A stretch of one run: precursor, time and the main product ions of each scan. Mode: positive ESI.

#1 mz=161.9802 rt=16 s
mz <- c(84.0447, 102.0552, 102.0916, 133.0347, 138.9641, 156.9749, 157.9758, 161.9796)
I <- c(2, 2, 2, 6, 6, 100, 6, 2)

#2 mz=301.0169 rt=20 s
mz <- c(70.0654, 84.0810, 116.0707, 122.0598, 152.0709, 168.0659, 180.9751, 198.9854, 199.9865, 216.9962, 228.9965, 236.9412, 240.9962, 254.9519, 259.0068)
I <- c(3, 3, 2, 2, 4, 3, 9, 100, 6, 25, 4, 4, 16, 6, 8)

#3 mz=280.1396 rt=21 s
mz <- c(81.0338, 84.0809, 86.0966, 97.0285, 98.0602, 101.0599, 114.0553, 128.0704, 130.0865, 152.0714, 160.0969, 166.0527, 180.0656, 216.1238, 226.0722, 234.1339, 244.0815, 244.1190, 256.9495, 262.0925, 262.1287, 280.1424)
I <- c(21, 42, 16, 19, 14, 27, 13, 33, 22, 13, 15, 13, 28, 13, 17, 20, 26, 32, 19, 23, 100, 51)

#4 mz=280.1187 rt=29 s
mz <- c(53.0329, 70.0656, 73.0976, 84.0810, 89.0059, 100.0758, 101.0600, 120.0809, 128.0708, 131.0580, 132.0809, 138.0916, 156.1030, 163.0423, 163.0865, 234.1127, 262.1077, 280.1220)
I <- c(5, 15, 6, 10, 7, 15, 17, 47, 100, 9, 11, 11, 11, 8, 8, 34, 26, 73)

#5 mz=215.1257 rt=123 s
mz <- c(84.9598, 157.0261, 170.9917, 176.9382, 190.1552, 191.2024, 198.1486, 204.9337, 215.1257)
I <- c(21, 73, 7, 14, 7, 7, 19, 8, 100)

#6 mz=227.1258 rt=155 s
mz <- c(84.0105, 90.9769, 127.8471, 199.0874, 227.1260)
I <- c(5, 14, 4, 25, 100)

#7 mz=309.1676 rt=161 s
mz <- c(77.0246, 84.0812, 129.0634, 215.0309, 263.0707, 281.0811, 289.9736, 291.0657, 291.1631, 309.1677)
I <- c(4, 5, 5, 5, 20, 7, 4, 6, 6, 100)

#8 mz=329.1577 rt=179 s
mz <- c(77.9202, 123.0436, 147.0456, 148.0517, 181.0838, 181.9959, 184.9360, 197.0791, 225.0548, 237.0914, 247.0759, 248.0798, 255.1214, 265.0868, 266.0904, 281.0816, 283.0984, 293.0814, 311.0915)
I <- c(5, 16, 7, 7, 8, 7, 6, 7, 8, 40, 50, 8, 7, 100, 9, 7, 11, 41, 49)

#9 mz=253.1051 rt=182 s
mz <- c(95.0859, 173.2165, 206.1541, 207.1590, 234.1496, 253.1053)
I <- c(8, 6, 27, 7, 28, 100)

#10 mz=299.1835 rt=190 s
mz <- c(67.0545, 107.0492, 121.0285, 131.0489, 159.0448, 161.0596, 197.0963, 207.0807, 211.0757, 225.0917, 227.0700, 235.0756, 253.0864, 254.0895, 257.0816, 258.0834, 263.0710, 271.0964, 281.0815, 282.0854, 299.1832)
I <- c(2, 4, 3, 3, 4, 2, 2, 4, 6, 22, 4, 6, 100, 10, 23, 3, 2, 4, 18, 3, 9)

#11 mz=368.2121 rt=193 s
mz <- c(75.0454, 93.0701, 209.0786, 252.8304, 294.8814, 349.2063, 368.2131)
I <- c(14, 13, 28, 16, 15, 17, 100)

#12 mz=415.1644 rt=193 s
mz <- c(227.0594, 245.0702, 246.0737, 263.0808, 264.0843, 415.1649)
I <- c(29, 100, 5, 60, 3, 33)

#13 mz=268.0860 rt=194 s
mz <- c(95.0490, 100.0755, 107.0494, 108.0528, 121.0285, 145.0644, 147.0446, 171.0333, 173.0604, 189.0430, 201.0785, 207.0799, 209.0490, 221.0970, 222.1008, 225.0927, 227.0595, 245.0702, 246.0746, 249.0911, 250.0941, 263.0806)
I <- c(2, 2, 21, 2, 2, 5, 4, 5, 3, 3, 2, 3, 5, 6, 3, 4, 44, 100, 5, 7, 3, 49)

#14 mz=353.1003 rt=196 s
mz <- c(84.0808, 123.0418, 128.9188, 190.0711, 289.1932, 334.1631, 335.1664, 353.1003)
I <- c(10, 8, 7, 7, 9, 24, 10, 100)

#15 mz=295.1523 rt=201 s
mz <- c(58.8914, 123.0418, 181.0835, 207.0815, 221.0967, 224.2146, 225.0906, 237.1097, 239.1065, 249.0915, 250.0932, 253.0864, 267.1023, 268.1039, 277.0852, 295.1512)
I <- c(5, 20, 12, 6, 28, 6, 20, 15, 9, 51, 8, 29, 100, 10, 18, 69)

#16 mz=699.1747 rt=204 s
mz <- c(71.0645, 75.9366, 82.1064, 86.0192, 195.9565, 249.0442, 297.7805, 299.0953, 307.0670, 317.1078, 325.0753, 326.0759, 343.0861, 344.0875, 361.8298, 369.0652, 370.0670, 387.0756, 388.0777, 572.0451)
I <- c(2, 3, 3, 3, 4, 7, 3, 4, 3, 3, 31, 4, 42, 3, 3, 82, 5, 100, 7, 3)

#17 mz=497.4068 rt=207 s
mz <- c(86.0964, 114.0915, 122.0954, 122.9362, 140.1434, 199.1807, 277.8169, 357.3989, 400.6704, 497.4072)
I <- c(10, 18, 6, 7, 10, 14, 9, 7, 7, 100)

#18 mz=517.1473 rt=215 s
mz <- c(61.0122, 86.0540, 140.0677, 473.1535, 517.1479)
I <- c(6, 7, 10, 10, 100)

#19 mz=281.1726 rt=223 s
mz <- c(73.9398, 139.0783, 151.0755, 166.8357, 205.1058, 208.1312, 223.0931, 241.0745, 253.8055, 259.0856, 263.0694, 277.0964, 281.1726)
I <- c(5, 4, 5, 6, 4, 5, 6, 34, 5, 87, 27, 52, 100)

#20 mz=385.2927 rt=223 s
mz <- c(78.8943, 123.0415, 237.1087, 385.2931)
I <- c(2, 4, 2, 100)

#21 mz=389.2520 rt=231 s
mz <- c(94.0733, 104.0706, 186.8643, 389.2510)
I <- c(5, 14, 5, 100)

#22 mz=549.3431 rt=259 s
mz <- c(70.0321, 123.0420, 227.1538, 227.1937, 299.1751, 300.1833, 301.1855, 424.2636, 425.2685, 549.3392)
I <- c(4, 6, 4, 3, 38, 100, 7, 6, 13, 21)

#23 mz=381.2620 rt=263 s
mz <- c(70.0653, 81.0702, 95.0859, 100.0490, 105.0698, 107.0852, 109.1017, 133.1016, 145.1014, 195.1642, 209.0782, 237.1104, 255.2121, 293.1709, 337.7018, 363.3060, 372.6882, 381.2616)
I <- c(4, 8, 7, 5, 6, 8, 5, 5, 8, 6, 6, 6, 5, 6, 7, 6, 5, 100)

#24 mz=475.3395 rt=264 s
mz <- c(103.0608, 114.1309, 123.0417, 137.0575, 197.0781, 399.4556, 426.4189, 475.3438)
I <- c(6, 6, 19, 20, 9, 6, 7, 100)

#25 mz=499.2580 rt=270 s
mz <- c(213.0803, 239.0964, 251.0941, 269.1061, 287.1170, 288.1204, 305.1276, 306.1315, 499.2583)
I <- c(3, 3, 6, 33, 96, 7, 100, 8, 25)

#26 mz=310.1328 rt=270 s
mz <- c(81.0702, 93.0699, 95.0856, 97.0650, 213.0802, 231.0911, 239.0966, 251.0957, 257.1075, 269.1063, 287.1170, 288.1209, 305.1276, 306.1306, 310.1349)
I <- c(4, 2, 2, 2, 9, 7, 9, 10, 6, 54, 97, 7, 100, 6, 3)

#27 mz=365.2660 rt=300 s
mz <- c(62.8883, 68.9409, 144.1588, 167.9991, 173.2110, 271.7595, 290.9330, 350.8807, 365.2676)
I <- c(4, 4, 5, 5, 5, 5, 5, 5, 100)

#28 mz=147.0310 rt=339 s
mz <- c(64.9278, 97.0077, 122.0194, 123.9646, 124.0151, 142.0258, 147.0312)
I <- c(3, 5, 6, 12, 100, 13, 4)

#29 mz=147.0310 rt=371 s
mz <- c(64.9278, 97.0079, 119.0859, 122.0193, 123.9646, 124.0152, 142.0257, 147.0311)
I <- c(4, 4, 2, 5, 20, 100, 13, 4)

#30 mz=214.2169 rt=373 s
mz <- c(64.0815, 68.0522, 84.9600, 100.9205, 102.0912, 149.9400, 158.9282, 204.9336, 214.2168)
I <- c(5, 6, 18, 6, 8, 7, 13, 10, 100)

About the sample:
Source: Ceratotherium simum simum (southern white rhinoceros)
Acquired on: Q Exactive
Health: healthy
Extract: methanol-water (1:1)
Method: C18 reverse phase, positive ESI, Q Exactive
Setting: zoo
Latitude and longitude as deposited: 32.88 N, 117.23 W
Sex: female
Material: feces
Study: SD Zoo - Rhino fecal samples 2019
